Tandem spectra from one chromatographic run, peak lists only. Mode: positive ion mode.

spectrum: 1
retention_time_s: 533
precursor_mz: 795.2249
data:
- [149.022, 0.07]
- [167.055, 0.08]
- [211.998, 0.06]
- [319.124, 0.06]
- [382.346, 0.17]
- [385.181, 0.07]
- [393.297, 0.15]
- [397.334, 0.12]
- [402.354, 0.38]
- [402.404, 0.07]
- [403.356, 0.13]
- [405.335, 0.07]
- [424.334, 0.07]
- [446.920, 0.07]
- [456.370, 0.06]
- [534.970, 0.07]
- [618.111, 0.06]
- [653.039, 0.07]
- [663.087, 0.07]
- [770.711, 0.08]
- [791.562, 0.12]
- [792.153, 0.09]
- [792.250, 0.08]
- [792.558, 0.17]
- [793.248, 0.13]
- [793.548, 0.24]
- [795.222, 1.00]

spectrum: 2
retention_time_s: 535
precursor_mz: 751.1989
data:
- [62.092, 0.04]
- [93.111, 0.03]
- [189.019, 0.03]
- [213.010, 0.03]
- [225.069, 0.03]
- [230.120, 0.03]
- [247.175, 0.04]
- [257.104, 0.03]
- [300.064, 0.04]
- [301.133, 0.04]
- [349.220, 0.04]
- [350.370, 0.03]
- [353.301, 0.07]
- [361.262, 0.04]
- [385.177, 0.04]
- [394.349, 0.03]
- [413.263, 0.18]
- [413.323, 0.05]
- [414.263, 0.12]
- [415.269, 0.05]
- [424.335, 0.04]
- [458.261, 0.05]
- [567.766, 0.03]
- [582.386, 0.03]
- [620.440, 0.03]
- [720.782, 0.04]
- [724.642, 0.03]
- [740.379, 0.03]
- [747.513, 0.05]
- [748.124, 0.04]
- [748.517, 0.06]
- [748.615, 0.04]
- [749.239, 0.04]
- [749.536, 0.11]
- [751.191, 1.00]

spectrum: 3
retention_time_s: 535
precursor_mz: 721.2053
data:
- [172.151, 0.05]
- [211.096, 0.05]
- [225.054, 0.06]
- [235.093, 0.05]
- [266.995, 0.06]
- [283.157, 0.05]
- [310.074, 0.05]
- [359.030, 0.05]
- [382.348, 0.05]
- [385.179, 0.08]
- [402.968, 0.05]
- [437.245, 0.05]
- [439.264, 0.05]
- [520.961, 0.06]
- [557.344, 0.05]
- [613.020, 0.05]
- [654.467, 0.05]
- [678.920, 0.05]
- [697.632, 0.05]
- [712.648, 0.05]
- [717.423, 0.07]
- [717.526, 0.05]
- [718.250, 0.06]
- [718.458, 0.07]
- [718.512, 0.06]
- [718.603, 0.06]
- [719.212, 0.17]
- [719.490, 0.13]
- [719.537, 0.09]
- [721.204, 1.00]

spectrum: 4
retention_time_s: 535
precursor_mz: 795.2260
data:
- [149.023, 0.12]
- [149.043, 0.08]
- [225.034, 0.08]
- [382.340, 0.11]
- [393.298, 0.26]
- [394.303, 0.07]
- [397.328, 0.10]
- [402.352, 0.33]
- [403.358, 0.11]
- [404.353, 0.09]
- [404.407, 0.08]
- [413.268, 0.10]
- [424.331, 0.08]
- [456.406, 0.07]
- [611.009, 0.07]
- [791.533, 0.12]
- [791.576, 0.10]
- [792.168, 0.12]
- [792.574, 0.10]
- [793.178, 0.06]
- [793.282, 0.06]
- [793.442, 0.09]
- [793.554, 0.23]
- [795.218, 1.00]

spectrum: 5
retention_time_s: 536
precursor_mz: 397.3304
data:
- [117.076, 0.04]
- [131.093, 0.04]
- [133.047, 0.04]
- [133.104, 0.05]
- [134.094, 0.04]
- [138.147, 0.04]
- [140.971, 0.05]
- [145.082, 0.04]
- [146.080, 0.04]
- [149.047, 0.03]
- [151.025, 0.04]
- [156.154, 0.03]
- [163.184, 0.04]
- [169.035, 0.03]
- [170.068, 0.04]
- [172.150, 0.04]
- [173.042, 0.04]
- [183.011, 0.04]
- [195.163, 0.04]
- [223.098, 0.04]
- [233.186, 0.05]
- [238.969, 0.04]
- [269.017, 0.04]
- [283.037, 0.04]
- [285.057, 0.06]
- [309.269, 0.04]
- [338.275, 0.04]
- [339.351, 0.04]
- [352.349, 0.04]
- [358.278, 0.03]
- [382.357, 0.07]
- [383.352, 0.04]
- [394.424, 0.04]
- [395.293, 0.05]
- [395.348, 0.04]
- [397.328, 1.00]

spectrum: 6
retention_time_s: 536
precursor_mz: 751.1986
data:
- [167.052, 0.04]
- [189.018, 0.04]
- [287.004, 0.04]
- [299.062, 0.04]
- [301.145, 0.06]
- [305.167, 0.04]
- [353.300, 0.07]
- [360.336, 0.04]
- [363.999, 0.04]
- [382.352, 0.10]
- [402.079, 0.04]
- [412.274, 0.04]
- [412.686, 0.04]
- [413.265, 0.41]
- [414.264, 0.06]
- [415.272, 0.05]
- [424.321, 0.06]
- [477.003, 0.04]
- [486.353, 0.04]
- [719.944, 0.04]
- [732.817, 0.04]
- [738.378, 0.04]
- [739.388, 0.04]
- [747.529, 0.06]
- [748.521, 0.07]
- [749.213, 0.04]
- [749.534, 0.17]
- [751.194, 1.00]

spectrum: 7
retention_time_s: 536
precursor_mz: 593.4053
data:
- [151.026, 0.06]
- [171.067, 0.07]
- [172.145, 0.08]
- [191.040, 0.07]
- [193.052, 0.06]
- [210.222, 0.13]
- [210.250, 0.07]
- [211.219, 0.11]
- [228.235, 0.07]
- [239.078, 0.07]
- [270.278, 0.09]
- [279.059, 0.06]
- [281.058, 0.07]
- [283.024, 0.09]
- [283.278, 0.08]
- [299.061, 0.15]
- [309.322, 0.14]
- [327.092, 0.18]
- [335.217, 0.09]
- [356.297, 0.12]
- [357.293, 0.06]
- [382.347, 0.10]
- [425.180, 0.07]
- [442.321, 0.09]
- [460.325, 0.33]
- [461.328, 0.17]
- [462.334, 0.08]
- [481.271, 0.19]
- [534.353, 0.08]
- [574.425, 0.08]
- [589.698, 0.07]
- [590.388, 0.09]
- [590.580, 0.09]
- [591.385, 0.14]
- [591.430, 0.08]
- [593.400, 1.00]

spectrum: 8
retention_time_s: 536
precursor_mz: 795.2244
data:
- [149.024, 0.11]
- [149.047, 0.08]
- [172.152, 0.09]
- [382.336, 0.08]
- [385.176, 0.08]
- [393.298, 0.18]
- [395.317, 0.08]
- [397.329, 0.17]
- [402.356, 0.63]
- [403.357, 0.31]
- [413.263, 0.09]
- [414.270, 0.07]
- [424.330, 0.17]
- [549.350, 0.07]
- [563.000, 0.07]
- [669.952, 0.08]
- [725.038, 0.07]
- [791.564, 0.15]
- [792.252, 0.07]
- [792.570, 0.16]
- [793.179, 0.07]
- [793.207, 0.13]
- [793.258, 0.09]
- [793.513, 0.17]
- [793.560, 0.12]
- [795.222, 1.00]

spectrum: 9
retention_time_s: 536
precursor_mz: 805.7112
data:
- [301.141, 0.09]
- [402.356, 1.00]
- [403.358, 0.40]
- [404.359, 0.08]
- [413.266, 0.66]
- [414.268, 0.22]
- [415.273, 0.04]

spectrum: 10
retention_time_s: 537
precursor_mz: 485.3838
data:
- [124.110, 0.01]
- [133.047, 0.01]
- [146.127, 0.01]
- [149.046, 0.02]
- [150.846, 0.01]
- [151.022, 0.02]
- [158.126, 0.01]
- [164.960, 0.01]
- [166.945, 0.01]
- [186.142, 0.01]
- [186.998, 0.02]
- [187.131, 0.01]
- [192.953, 0.02]
- [209.136, 0.01]
- [210.992, 0.01]
- [224.094, 0.01]
- [230.808, 0.01]
- [238.248, 0.01]
- [256.225, 0.02]
- [295.167, 0.01]
- [310.372, 0.01]
- [314.287, 0.02]
- [327.379, 0.01]
- [345.024, 0.01]
- [356.293, 0.03]
- [360.314, 0.01]
- [401.318, 0.01]
- [405.942, 0.01]
- [406.309, 0.01]
- [435.883, 0.01]
- [459.271, 0.01]
- [468.960, 0.01]
- [470.380, 0.02]
- [478.442, 0.01]
- [483.368, 0.11]
- [485.380, 1.00]

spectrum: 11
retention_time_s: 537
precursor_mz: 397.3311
data:
- [102.074, 0.10]
- [128.112, 0.07]
- [145.082, 0.15]
- [146.107, 0.12]
- [146.925, 0.06]
- [150.114, 0.06]
- [151.029, 0.09]
- [154.124, 0.06]
- [155.026, 0.08]
- [168.805, 0.05]
- [172.150, 0.06]
- [176.980, 0.06]
- [192.172, 0.05]
- [194.972, 0.08]
- [243.066, 0.05]
- [252.025, 0.06]
- [269.040, 0.05]
- [288.009, 0.07]
- [289.029, 0.04]
- [289.787, 0.06]
- [309.206, 0.04]
- [310.207, 0.09]
- [329.234, 0.06]
- [337.208, 0.06]
- [338.188, 0.06]
- [339.187, 0.07]
- [342.984, 0.06]
- [358.222, 0.08]
- [378.380, 0.06]
- [380.325, 0.06]
- [382.347, 0.08]
- [382.402, 0.06]
- [394.345, 0.04]
- [397.328, 1.00]

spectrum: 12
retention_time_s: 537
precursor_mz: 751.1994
data:
- [132.907, 0.05]
- [157.103, 0.06]
- [189.019, 0.05]
- [223.054, 0.05]
- [241.837, 0.05]
- [299.062, 0.06]
- [301.144, 0.06]
- [345.023, 0.05]
- [382.357, 0.07]
- [385.169, 0.07]
- [387.212, 0.05]
- [402.354, 0.06]
- [413.267, 0.47]
- [414.276, 0.17]
- [441.305, 0.05]
- [525.228, 0.06]
- [528.011, 0.05]
- [534.648, 0.05]
- [603.106, 0.05]
- [604.474, 0.06]
- [608.269, 0.05]
- [622.490, 0.05]
- [686.444, 0.05]
- [747.531, 0.09]
- [748.530, 0.08]
- [749.200, 0.05]
- [749.524, 0.25]
- [749.675, 0.05]
- [751.195, 1.00]

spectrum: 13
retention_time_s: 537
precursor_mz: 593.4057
data:
- [111.046, 0.08]
- [122.085, 0.07]
- [146.102, 0.08]
- [165.192, 0.08]
- [198.769, 0.07]
- [201.120, 0.07]
- [207.031, 0.14]
- [210.219, 0.14]
- [228.236, 0.08]
- [271.262, 0.08]
- [277.918, 0.07]
- [282.286, 0.08]
- [283.035, 0.08]
- [284.279, 0.08]
- [299.064, 0.14]
- [310.324, 0.09]
- [313.228, 0.08]
- [327.089, 0.11]
- [356.299, 0.11]
- [368.166, 0.08]
- [382.345, 0.24]
- [430.330, 0.11]
- [442.323, 0.19]
- [460.332, 0.22]
- [461.325, 0.29]
- [462.322, 0.09]
- [481.274, 0.14]
- [481.346, 0.07]
- [482.297, 0.16]
- [574.417, 0.08]
- [578.354, 0.09]
- [590.294, 0.08]
- [590.412, 0.10]
- [591.400, 0.26]
- [591.600, 0.14]
- [593.401, 1.00]

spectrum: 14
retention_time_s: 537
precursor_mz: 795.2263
data:
- [149.022, 0.22]
- [172.150, 0.06]
- [268.975, 0.05]
- [382.350, 0.08]
- [385.170, 0.06]
- [391.282, 0.05]
- [395.327, 0.09]
- [402.355, 0.86]
- [403.358, 0.37]
- [404.354, 0.08]
- [404.362, 0.11]
- [413.263, 0.06]
- [424.339, 0.19]
- [425.347, 0.11]
- [456.365, 0.06]
- [482.282, 0.07]
- [791.257, 0.05]
- [791.558, 0.11]
- [792.205, 0.06]
- [792.544, 0.10]
- [793.241, 0.10]
- [793.256, 0.06]
- [793.545, 0.17]
- [795.224, 1.00]

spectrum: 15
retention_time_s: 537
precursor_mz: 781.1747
data:
- [109.068, 0.09]
- [111.062, 0.07]
- [171.008, 0.16]
- [186.096, 0.07]
- [301.134, 0.23]
- [378.287, 0.07]
- [382.321, 0.08]
- [382.360, 0.17]
- [385.164, 0.08]
- [393.296, 0.91]
- [394.300, 0.15]
- [394.377, 0.09]
- [395.305, 0.17]
- [403.975, 0.09]
- [413.265, 1.00]
- [414.271, 0.18]
- [441.296, 0.14]
- [442.295, 0.12]
- [453.278, 0.09]
- [522.929, 0.08]
- [544.315, 0.09]
- [698.888, 0.07]
- [777.193, 0.07]
- [777.565, 0.22]
- [777.640, 0.10]
- [778.383, 0.10]
- [778.557, 0.10]
- [779.159, 0.10]
- [779.203, 0.11]
- [779.411, 0.08]
- [779.518, 0.18]
- [779.553, 0.23]
- [781.169, 0.57]

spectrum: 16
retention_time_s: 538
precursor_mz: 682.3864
data:
- [76.940, 0.05]
- [95.086, 0.05]
- [172.152, 0.30]
- [253.075, 0.08]
- [270.280, 0.07]
- [270.336, 0.06]
- [271.284, 0.10]
- [324.985, 0.09]
- [330.995, 0.05]
- [341.025, 0.06]
- [343.027, 0.06]
- [345.010, 0.09]
- [374.049, 0.06]
- [382.350, 1.00]
- [382.402, 0.06]
- [383.353, 0.40]
- [383.422, 0.07]
- [384.350, 0.21]
- [385.345, 0.06]
- [387.061, 0.05]
- [388.071, 0.08]
- [389.072, 0.09]
- [398.076, 0.07]
- [413.266, 0.09]
- [415.097, 0.07]
- [416.094, 0.05]
- [534.967, 0.06]
- [665.373, 0.07]
- [679.165, 0.22]
- [679.456, 0.05]
- [679.548, 0.06]
- [680.172, 0.06]
- [680.443, 0.06]
- [680.499, 0.06]
- [680.543, 0.06]
- [682.388, 0.06]

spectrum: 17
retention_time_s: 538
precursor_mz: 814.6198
data:
- [189.017, 0.04]
- [301.141, 0.21]
- [302.146, 0.05]
- [382.347, 0.06]
- [413.266, 1.00]
- [414.271, 0.20]
- [424.337, 0.99]
- [425.341, 0.34]
- [426.339, 0.11]
- [811.157, 0.06]
- [812.163, 0.10]

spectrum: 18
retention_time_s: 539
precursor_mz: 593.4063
data:
- [138.140, 0.07]
- [146.097, 0.07]
- [149.025, 0.07]
- [149.132, 0.06]
- [172.164, 0.07]
- [180.994, 0.06]
- [183.154, 0.07]
- [199.052, 0.08]
- [210.223, 0.09]
- [250.074, 0.06]
- [257.051, 0.06]
- [257.098, 0.07]
- [270.268, 0.07]
- [283.022, 0.11]
- [299.053, 0.10]
- [310.313, 0.07]
- [313.234, 0.09]
- [327.092, 0.10]
- [328.113, 0.09]
- [336.228, 0.07]
- [369.151, 0.09]
- [382.354, 0.26]
- [383.351, 0.08]
- [387.223, 0.06]
- [418.300, 0.08]
- [442.309, 0.07]
- [460.331, 0.41]
- [460.386, 0.06]
- [461.325, 0.09]
- [481.271, 0.17]
- [574.414, 0.07]
- [590.590, 0.07]
- [591.409, 0.14]
- [591.617, 0.08]
- [591.896, 0.07]
- [593.402, 1.00]

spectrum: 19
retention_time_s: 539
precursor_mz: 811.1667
data:
- [189.017, 0.06]
- [301.141, 0.21]
- [404.352, 0.05]
- [413.267, 1.00]
- [414.267, 0.13]
- [415.272, 0.04]
- [424.339, 0.93]
- [424.407, 0.05]
- [425.340, 0.17]
- [809.544, 0.05]
- [811.163, 0.23]

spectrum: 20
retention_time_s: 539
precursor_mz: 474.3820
data:
- [63.018, 0.11]
- [115.148, 0.12]
- [133.006, 0.20]
- [133.095, 0.12]
- [135.030, 0.16]
- [147.065, 0.11]
- [148.120, 0.11]
- [149.044, 0.42]
- [149.102, 0.11]
- [151.026, 0.37]
- [152.020, 0.12]
- [166.157, 0.12]
- [170.133, 0.11]
- [171.031, 0.21]
- [172.150, 0.43]
- [174.119, 0.13]
- [177.077, 0.25]
- [178.074, 0.13]
- [179.057, 0.21]
- [180.046, 0.12]
- [180.075, 0.11]
- [195.081, 0.22]
- [196.082, 0.15]
- [197.091, 0.13]
- [207.111, 0.11]
- [210.218, 0.28]
- [223.116, 0.18]
- [228.227, 0.18]
- [265.102, 0.12]
- [270.279, 0.62]
- [271.283, 0.18]
- [329.985, 0.14]
- [382.349, 1.00]
- [383.349, 0.74]
- [384.356, 0.12]
- [415.264, 0.12]

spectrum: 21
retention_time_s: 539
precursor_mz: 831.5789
data:
- [112.891, 0.05]
- [125.025, 0.05]
- [149.043, 0.10]
- [179.180, 0.05]
- [189.014, 0.12]
- [228.243, 0.06]
- [301.140, 0.14]
- [302.144, 0.07]
- [315.156, 0.08]
- [316.168, 0.07]
- [319.167, 0.05]
- [382.350, 0.09]
- [382.358, 0.12]
- [383.351, 0.07]
- [398.364, 0.05]
- [413.266, 1.00]
- [414.269, 0.45]
- [415.273, 0.09]
- [430.214, 0.07]
- [439.308, 0.07]
- [439.337, 0.12]
- [441.295, 0.91]
- [442.297, 0.40]
- [443.288, 0.09]
- [443.313, 0.09]
- [465.372, 0.06]
- [496.360, 0.12]
- [497.365, 0.06]
- [813.129, 0.06]
- [828.208, 0.07]
- [829.081, 0.07]
- [829.174, 0.07]
- [829.212, 0.06]
- [829.339, 0.06]
- [829.555, 0.06]
- [829.619, 0.05]

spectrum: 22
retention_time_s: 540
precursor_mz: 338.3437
data:
- [86.103, 0.23]
- [91.057, 0.20]
- [92.041, 0.22]
- [93.070, 0.25]
- [95.087, 0.47]
- [97.065, 0.27]
- [98.105, 0.21]
- [100.075, 0.39]
- [100.116, 0.42]
- [109.104, 0.72]
- [111.078, 0.59]
- [111.118, 0.22]
- [114.091, 0.53]
- [119.090, 0.26]
- [121.100, 0.35]
- [123.065, 0.25]
- [125.098, 0.39]
- [126.126, 0.20]
- [128.107, 0.43]
- [135.116, 1.00]
- [137.130, 0.36]
- [139.114, 0.23]
- [149.131, 0.28]
- [156.135, 0.23]
- [167.174, 0.22]
- [177.164, 0.25]
- [177.181, 0.30]
- [194.187, 0.23]
- [212.243, 0.27]
- [227.180, 0.20]
- [254.278, 0.23]
- [256.265, 0.67]
- [268.251, 0.25]
- [320.365, 0.24]
- [321.305, 0.37]
- [338.347, 0.54]

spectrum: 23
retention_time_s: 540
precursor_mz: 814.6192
data:
- [189.017, 0.05]
- [301.139, 0.12]
- [302.144, 0.04]
- [413.266, 0.96]
- [414.269, 0.27]
- [415.272, 0.05]
- [422.337, 0.04]
- [424.338, 1.00]
- [425.339, 0.26]
- [426.337, 0.07]
- [427.279, 0.04]
- [812.166, 0.09]

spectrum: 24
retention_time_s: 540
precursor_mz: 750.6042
data:
- [189.014, 0.09]
- [301.142, 0.29]
- [302.142, 0.04]
- [350.348, 0.04]
- [413.266, 1.00]
- [414.270, 0.41]
- [415.274, 0.08]
- [747.522, 0.11]
- [748.221, 0.04]
- [748.532, 0.04]

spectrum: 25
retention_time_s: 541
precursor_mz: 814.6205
data:
- [160.989, 0.05]
- [170.999, 0.05]
- [172.016, 0.04]
- [225.054, 0.04]
- [243.851, 0.05]
- [249.132, 0.05]
- [279.718, 0.04]
- [301.142, 0.17]
- [354.330, 0.04]
- [382.349, 0.24]
- [383.355, 0.07]
- [413.265, 0.88]
- [414.269, 0.32]
- [415.272, 0.09]
- [420.321, 0.06]
- [420.358, 0.05]
- [421.331, 0.06]
- [423.339, 0.11]
- [424.185, 0.04]
- [424.339, 1.00]
- [425.341, 0.34]
- [426.344, 0.13]
- [427.280, 0.15]
- [427.358, 0.07]
- [428.289, 0.07]
- [429.241, 0.08]
- [476.384, 0.05]
- [477.373, 0.05]
- [643.909, 0.04]
- [686.933, 0.04]
- [811.176, 0.23]
- [812.155, 0.37]
- [812.262, 0.05]
- [812.361, 0.04]

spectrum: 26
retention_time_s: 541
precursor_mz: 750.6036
data:
- [189.016, 0.08]
- [301.141, 0.15]
- [302.153, 0.05]
- [382.363, 0.04]
- [413.266, 1.00]
- [414.269, 0.38]
- [747.525, 0.11]
- [748.517, 0.08]
- [748.544, 0.07]
- [748.561, 0.06]
- [748.623, 0.05]

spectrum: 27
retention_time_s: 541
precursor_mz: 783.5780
data:
- [80.986, 0.05]
- [155.028, 0.04]
- [172.151, 0.06]
- [173.042, 0.10]
- [189.013, 0.07]
- [239.809, 0.04]
- [281.166, 0.06]
- [285.167, 0.05]
- [301.138, 0.08]
- [385.176, 0.05]
- [386.973, 0.05]
- [393.298, 1.00]
- [393.358, 0.04]
- [394.301, 0.44]
- [394.385, 0.04]
- [395.307, 0.13]
- [397.297, 0.07]
- [413.267, 0.66]
- [414.267, 0.17]
- [415.298, 0.07]
- [424.320, 0.04]
- [563.426, 0.04]
- [764.222, 0.05]
- [781.170, 0.13]
- [781.291, 0.05]
- [781.384, 0.05]

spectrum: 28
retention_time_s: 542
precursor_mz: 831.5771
data:
- [130.163, 0.06]
- [149.025, 0.06]
- [158.967, 0.06]
- [172.162, 0.10]
- [189.015, 0.09]
- [266.959, 0.15]
- [301.142, 0.14]
- [313.036, 0.06]
- [315.159, 0.10]
- [316.154, 0.06]
- [344.780, 0.06]
- [382.356, 0.09]
- [383.145, 0.08]
- [383.342, 0.07]
- [413.264, 1.00]
- [413.331, 0.08]
- [413.390, 0.07]
- [414.268, 0.27]
- [415.269, 0.08]
- [439.283, 0.07]
- [440.270, 0.06]
- [440.298, 0.07]
- [441.297, 0.86]
- [442.302, 0.44]
- [497.354, 0.06]
- [504.006, 0.06]
- [532.118, 0.07]
- [579.348, 0.07]
- [704.244, 0.06]
- [785.660, 0.06]
- [786.552, 0.06]
- [828.108, 0.07]
- [829.079, 0.06]
- [829.178, 0.09]
- [829.229, 0.09]
- [829.557, 0.11]

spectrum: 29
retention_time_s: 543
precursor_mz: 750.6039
data:
- [171.004, 0.04]
- [301.140, 0.17]
- [413.266, 1.00]
- [414.268, 0.30]
- [747.520, 0.05]

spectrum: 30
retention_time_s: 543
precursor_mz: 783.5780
data:
- [171.003, 0.05]
- [172.044, 0.05]
- [173.036, 0.04]
- [189.016, 0.05]
- [281.169, 0.05]
- [301.140, 0.12]
- [302.134, 0.06]
- [302.143, 0.05]
- [393.298, 1.00]
- [394.302, 0.21]
- [394.368, 0.05]
- [395.306, 0.12]
- [396.311, 0.04]
- [397.323, 0.04]
- [413.268, 0.62]
- [414.271, 0.12]
- [415.266, 0.05]
- [780.368, 0.04]
- [781.169, 0.16]
- [781.310, 0.05]
- [783.574, 0.04]

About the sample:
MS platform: maXis
Study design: Fractions of extracts from 39 marine-derived actinomycete bacterial strains were analysed by LC-MS for natural product discovery. Solvent blanks are interspersed between samples. No experimental comparison is designed.
This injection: run type: blank
Dataset: ICBG Stuffs Upload
Keywords: proteomics
MassIVE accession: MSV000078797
